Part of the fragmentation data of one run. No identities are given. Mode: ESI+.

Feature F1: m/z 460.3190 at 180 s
strong (>30%): 231.0591 249.0698 287.0837 305.0945
medium (5-30%): 89.0628 133.0891 149.0615 177.1138 213.0462 219.0643 229.0822 233.0742 247.0342 247.0886 250.0729 301.0983 306.0986 458.2026

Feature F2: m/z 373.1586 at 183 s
strong (>30%): 213.0456 231.0581 249.0680
medium (5-30%): 149.0613 193.0427 195.0347 197.0832 215.0407 217.0757 232.0620 233.0508 235.0887 250.0664 251.0646
weak (<5%): 105.0346 151.0275 153.0331 197.0264 234.0522

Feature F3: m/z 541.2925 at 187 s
strong (>30%): 523.2823 541.2921
medium (5-30%): 151.0393 249.1194 497.2324 524.2825
weak (<5%): 163.0773 181.0498 233.0695 235.0917 250.1165 251.0872 267.1618 283.1597 299.1604 320.1080 329.0848 337.1111 338.1178 479.1937 523.1958 539.2778

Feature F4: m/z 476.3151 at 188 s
strong (>30%): 89.0625 133.0890 177.1167
medium (5-30%): 90.0669 131.0758 134.0931 221.1440 233.0827 249.1153 265.1106 265.1451 267.1579 459.2938 460.2900
weak (<5%): 105.0372 107.0749 178.1207 181.0470 239.1574 268.1642 293.1448 353.2224

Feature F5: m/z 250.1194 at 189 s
strong (>30%): 128.0647 129.0728 131.0872 141.0724 142.0803 144.0589 145.0669 157.0670 159.0832 161.0621 170.0764 171.0835 173.0632 175.0785 187.0796 189.0586 203.0742 204.0822
medium (5-30%): 115.0575 146.0768 161.0979 205.0901

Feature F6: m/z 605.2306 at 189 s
strong (>30%): 605.2300
medium (5-30%): 249.1164 291.1253 337.1118 365.1432
weak (<5%): 167.0726 181.0531 250.1220 251.1243 265.1451 267.1614 292.1255 293.1408 338.1198 366.1488 415.1442 443.1710 445.1911 495.1609 521.1958 590.2076 602.2196

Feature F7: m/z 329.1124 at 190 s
strong (>30%): 149.0626
medium (5-30%): 98.9789 105.0362 116.9888 167.0740 181.0525 187.0791

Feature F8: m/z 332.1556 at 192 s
strong (>30%): 149.0625
medium (5-30%): 105.0353 150.0663

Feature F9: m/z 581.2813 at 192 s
strong (>30%): 267.1612 337.1106
medium (5-30%): 181.0580 265.1128 265.1455 268.1645 323.1529 338.1146 417.1617 567.3076
weak (<5%): 339.1157 387.1548

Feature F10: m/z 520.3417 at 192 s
strong (>30%): 89.0623 133.0883 177.1159
medium (5-30%): 87.0468 134.0926 219.1060 221.1429 281.1411 337.1098 503.3169 504.3155
weak (<5%): 90.0647 178.1184 267.1631 459.2913

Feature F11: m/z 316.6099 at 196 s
strong (>30%): 105.0361 149.0628
medium (5-30%): 98.9780 150.0662 249.1167
weak (<5%): 167.0735 181.0529

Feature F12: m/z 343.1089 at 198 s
strong (>30%): 181.0529
medium (5-30%): 105.0361 140.0489 153.0575 163.0777 182.0566

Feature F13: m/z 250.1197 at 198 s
strong (>30%): 115.0567 128.0647 129.0730 131.0876 141.0721 142.0810 144.0596 157.0684 159.0835 170.0763 171.0824 173.0627 187.0787 203.0733 204.0793
medium (5-30%): 116.0638 145.0681 158.0741 161.0611 161.0993 189.0577 189.0944

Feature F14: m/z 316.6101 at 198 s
strong (>30%): 105.0366 149.0625
medium (5-30%): 150.0652

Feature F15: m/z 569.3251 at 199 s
strong (>30%): 569.3253
medium (5-30%): 249.1173
weak (<5%): 250.1207 267.1659 307.1581

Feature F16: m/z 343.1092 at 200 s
strong (>30%): 105.0366 163.0787 181.0531
medium (5-30%): 140.0480 153.0561 182.0553
weak (<5%): 155.0736

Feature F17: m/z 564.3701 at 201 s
strong (>30%): 89.0624 133.0878 249.1184 267.1617 321.1382 337.1120
medium (5-30%): 103.0407 177.1163 181.0520 223.1384 249.0768 251.1318 268.1671 283.1330 301.1387 319.1119 319.1503 323.1503 338.1136 339.1217 365.1413 547.3402

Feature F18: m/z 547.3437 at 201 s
strong (>30%): 337.1111
medium (5-30%): 89.0602 133.0896 233.0829 267.1620 307.1565 319.1158 338.1154 545.2089
weak (<5%): 181.0554 249.1028 268.1609 301.1022 301.1355 305.1422

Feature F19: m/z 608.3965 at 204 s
strong (>30%): 133.0889 267.1617
medium (5-30%): 89.0623 177.1151 268.1661 365.1436 591.3730

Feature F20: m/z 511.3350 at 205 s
strong (>30%): 267.1620
medium (5-30%): 181.0534 268.1656
weak (<5%): 509.2643

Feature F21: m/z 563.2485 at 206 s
strong (>30%): 301.1013 319.1125
medium (5-30%): 245.0744 247.0983 263.0854 267.1621 320.1167 337.1128 563.2480

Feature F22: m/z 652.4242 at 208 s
strong (>30%): 337.1115
medium (5-30%): 89.0629 133.0890 177.1166 338.1141

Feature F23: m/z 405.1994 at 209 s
strong (>30%): 167.0741
medium (5-30%): 161.0652 163.0776 168.0757 175.0792 181.0892 193.0922 219.1066

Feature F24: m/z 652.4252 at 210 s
strong (>30%): 337.1114
medium (5-30%): 133.0892 338.1144 469.2190

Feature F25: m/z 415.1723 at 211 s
strong (>30%): 227.0642 245.0746 263.0853
medium (5-30%): 167.0741 173.0632 189.0465 205.0913 217.0909 246.0779 264.0884 281.0973 415.1732
weak (<5%): 209.0526

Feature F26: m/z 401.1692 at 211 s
strong (>30%): 211.0986
medium (5-30%): 167.0733 212.1017 217.0886 383.1717
weak (<5%): 229.0950 247.1051 249.0971 315.0943

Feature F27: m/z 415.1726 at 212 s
strong (>30%): 245.0741 263.0856
medium (5-30%): 173.0638 209.0518 227.0640 246.0770 264.0893 281.0959 415.1720
weak (<5%): 167.0732 189.0473 205.0899 217.0905

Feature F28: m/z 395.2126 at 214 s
strong (>30%): 395.2131
medium (5-30%): 211.0994 245.0757 263.0889 393.1956
weak (<5%): 151.1126 167.0748 175.1526 227.0611 229.0968 375.2159 393.2472

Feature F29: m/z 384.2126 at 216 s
strong (>30%): 384.2132
medium (5-30%): 89.0634 107.0510 133.0881 159.0027 381.2133 381.7049 382.1964 382.2375

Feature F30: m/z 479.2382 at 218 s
strong (>30%): 107.0519 133.0679 187.1159
medium (5-30%): 108.0544 145.0667 147.0830 149.0633 161.0990 173.0618 188.1181 233.0826 281.1580
weak (<5%): 282.1591

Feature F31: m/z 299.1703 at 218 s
strong (>30%): 107.0522
medium (5-30%): 95.0908 105.0375 105.0496 107.0845 108.0578 121.1048 125.0632 133.0681 145.0699 145.1034 147.0832 159.1204 163.1161 197.0177 207.1394 209.1258 211.0796 231.0947 247.0923 297.1373 297.1699

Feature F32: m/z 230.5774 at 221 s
strong (>30%): 105.0366 149.0634 179.0058 197.0167 215.0281
medium (5-30%): 77.0424 95.0520 106.0405 150.0671 160.9952 163.0318 181.0429 198.0195 216.0309

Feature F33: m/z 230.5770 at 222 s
strong (>30%): 105.0369 149.0630 179.0059 197.0167 215.0274
medium (5-30%): 77.0419 95.0522 106.0407 150.0668 160.9944 163.0313 198.0200 216.0314

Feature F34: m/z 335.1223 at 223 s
strong (>30%): 105.0367 197.0172 215.0278 230.0754 285.0710
medium (5-30%): 106.0404 145.0211 149.0636 160.9938 163.0318 179.0061 181.0428 207.0591 225.0698 249.0502 267.0603 286.0739
weak (<5%): 216.0319 231.0789

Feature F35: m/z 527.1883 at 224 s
strong (>30%): 181.0537
medium (5-30%): 153.0582 182.0574 185.0853 325.0994
weak (<5%): 199.0647

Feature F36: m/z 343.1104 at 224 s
strong (>30%): 105.0364 163.0785 181.0536 283.0332
medium (5-30%): 140.0513 149.0648 150.9880 153.0577 182.0581 195.0139 212.9895 215.0274 239.0063
weak (<5%): 106.0405 107.0514 137.0624 164.0818 183.0585 194.9794 238.0623 265.0195 284.0365

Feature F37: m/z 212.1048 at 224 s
strong (>30%): 105.0369 149.0633
medium (5-30%): 95.0521 106.0402 150.0670
weak (<5%): 77.0417

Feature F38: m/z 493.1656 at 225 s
strong (>30%): 181.0539 215.0278 267.0583 285.0704
medium (5-30%): 105.0359 151.0425 153.0567 179.0053 182.0574 185.0846 197.0172 224.0567 233.0836 249.0494 281.1418 283.1557 286.0755 287.0742 303.0368 388.1210 403.1012 465.1211

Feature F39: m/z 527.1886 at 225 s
strong (>30%): 181.0540
medium (5-30%): 153.0585 182.0571 185.0856 325.1003
weak (<5%): 155.0732 199.0651

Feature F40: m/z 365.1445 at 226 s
strong (>30%): 149.0633 349.2053 365.1438
medium (5-30%): 105.0374 163.1185 181.0480 197.0195 215.0246 251.1323 285.0735 291.1617 309.1857 347.1923 350.2086 363.1910

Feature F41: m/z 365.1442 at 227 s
strong (>30%): 349.2050 365.1477
medium (5-30%): 105.0347 149.0594 150.0733 181.0551 215.0266 251.1300 265.1482 285.0702 301.0998 350.2055 363.1902

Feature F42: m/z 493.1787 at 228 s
strong (>30%): 151.0436 301.1035 319.1136
medium (5-30%): 153.0582 181.0536 185.0855 197.0167 215.0276 257.1131 267.0603 281.1447 281.1791 283.0920 285.0720 302.1066 303.0384
weak (<5%): 233.0820 284.0941 303.1100 493.1790

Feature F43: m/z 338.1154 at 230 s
strong (>30%): 105.0391 197.0166 215.0281 221.0845 336.1617 336.1950 338.1152
medium (5-30%): 123.0466 153.0902 216.0281 247.0904 267.0616 285.0714 323.1912 335.1855

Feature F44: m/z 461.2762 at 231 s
strong (>30%): 233.0838
medium (5-30%): 89.0636 133.0895 144.0828 177.1170 181.0521 234.0868 247.0926 249.1525 251.1317 251.1659 267.0604 459.2653
weak (<5%): 87.0476 105.0367 193.0710 215.0332 283.0984 305.0973

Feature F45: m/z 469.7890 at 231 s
strong (>30%): 89.0631 131.0871 133.0875 177.1153 233.0817 261.1129 263.0954 467.2338 467.2707
medium (5-30%): 102.0683 105.0367 139.0812 146.0962 149.0658 197.0172 215.0317 221.1303 234.0832 263.1332 301.1026 337.1144 468.2803

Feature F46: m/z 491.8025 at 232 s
strong (>30%): 89.0624 133.0895 144.0793 177.1189 233.0834 283.1607 285.0716 301.1046
medium (5-30%): 124.0851 166.0935 181.0529 188.1045 199.0950 199.1288 215.0284 267.0612 281.1428 281.1785 303.0382 303.1211 469.2692 489.2763

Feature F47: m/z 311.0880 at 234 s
strong (>30%): 108.0470 156.0146 156.0805
medium (5-30%): 92.0530 105.0366 149.0630 154.0654 155.0705 173.0619 218.0269 230.0850 245.1077 309.1769 311.0880
weak (<5%): 120.0586 125.0635

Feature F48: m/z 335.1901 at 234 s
strong (>30%): 149.0627 335.1914
medium (5-30%): 105.0351 150.0669 215.0280 333.1763
weak (<5%): 106.0400 135.0839 151.0738 160.9966 179.0034 197.0158 267.0592

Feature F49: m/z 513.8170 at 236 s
strong (>30%): 89.0627 109.1033 133.0877 135.1193 177.1171 193.1634 211.1748 233.0842 305.1433
medium (5-30%): 87.0473 117.0933 124.0811 137.0997 144.0802 145.0536 151.1168 153.0974 175.1540 221.1457 283.0398 303.1250 306.1407

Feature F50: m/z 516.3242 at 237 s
strong (>30%): 89.0631 133.0887 211.1752 305.1434 513.2828
medium (5-30%): 102.0693 103.0421 119.0893 124.0832 127.0440 135.1197 137.0996 166.0971 175.1524 177.1176 191.1508 193.1624 233.0815 277.1009 306.1491 307.1562 513.7938

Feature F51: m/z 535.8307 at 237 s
strong (>30%): 89.0634 133.0889 144.0808 166.0939 177.1182
medium (5-30%): 155.1018 181.0543 188.1106 215.0301 221.1433 233.0856 249.1168 267.1627 277.1098 325.1317 325.1673 337.1193 347.1802 365.1499 435.2303 533.2991 534.2859

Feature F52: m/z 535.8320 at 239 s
strong (>30%): 89.0630 102.0684 133.0893 177.1156 325.1333 337.1154
medium (5-30%): 80.0572 87.0467 111.0754 124.0823 131.0695 155.1046 221.1435 233.0807 259.0893 261.1148 277.1070 279.1596 317.1020 323.1899 338.1159 533.2906

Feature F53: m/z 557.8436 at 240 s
strong (>30%): 89.0626 133.0896 144.0802 177.1158 277.1028
medium (5-30%): 149.0622 155.1050 178.1212 181.0531 188.1082 221.1419 233.0857 241.0826 259.0883 261.1035 335.1931 337.1112 389.1010 555.2025 555.2977 556.2084 556.2923

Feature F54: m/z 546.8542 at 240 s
strong (>30%): 337.1123
medium (5-30%): 133.0897 233.0832 338.1158

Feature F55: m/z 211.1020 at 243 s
strong (>30%): 105.0369 149.0634
medium (5-30%): 77.0414 95.0530 106.0385
weak (<5%): 150.0664

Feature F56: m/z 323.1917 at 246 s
strong (>30%): 323.1921
medium (5-30%): 95.0881 125.0627 149.0634 215.0287 249.1518 305.1777 321.1371 321.1770
weak (<5%): 105.0393 109.0705 187.1195

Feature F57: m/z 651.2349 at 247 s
strong (>30%): 337.1132
medium (5-30%): 338.1167 648.3763 648.8795
weak (<5%): 649.3787

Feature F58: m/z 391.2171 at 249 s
strong (>30%): 389.2606 391.2194
medium (5-30%): 163.1187 213.1178 215.0284 233.0840 235.0976 251.1346 333.1768 373.2115 389.2016

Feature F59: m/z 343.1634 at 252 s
strong (>30%): 105.0368 163.0793
medium (5-30%): 106.0392 109.0669 123.0854 133.1047 137.1008 149.0986 155.1111 164.0823 181.0544 247.0940
weak (<5%): 107.0901 135.0876 149.0637 163.0501 175.0795

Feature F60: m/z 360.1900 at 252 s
strong (>30%): 105.0360 163.0793
medium (5-30%): 95.0522 105.0143 106.0403 137.0642 149.0614 164.0831 247.0923 265.1019 342.1865

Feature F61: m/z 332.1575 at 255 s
strong (>30%): 149.0634
medium (5-30%): 105.0367 150.0668
weak (<5%): 209.1219

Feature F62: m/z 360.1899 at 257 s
strong (>30%): 105.0366 163.0797
medium (5-30%): 106.0394 165.0701
weak (<5%): 121.1051 139.0795 149.1023 153.0952 163.0436 164.0809

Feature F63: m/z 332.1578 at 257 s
strong (>30%): 149.0639
medium (5-30%): 105.0372 150.0667 209.1219

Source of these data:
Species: Homo sapiens
MS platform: maXis
Preparation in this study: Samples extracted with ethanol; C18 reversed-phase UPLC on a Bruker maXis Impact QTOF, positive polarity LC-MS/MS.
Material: skin swab
Clinical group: healthy late preterm infant
Method: C18 RP-UPLC maXis Impact positive mode
MassIVE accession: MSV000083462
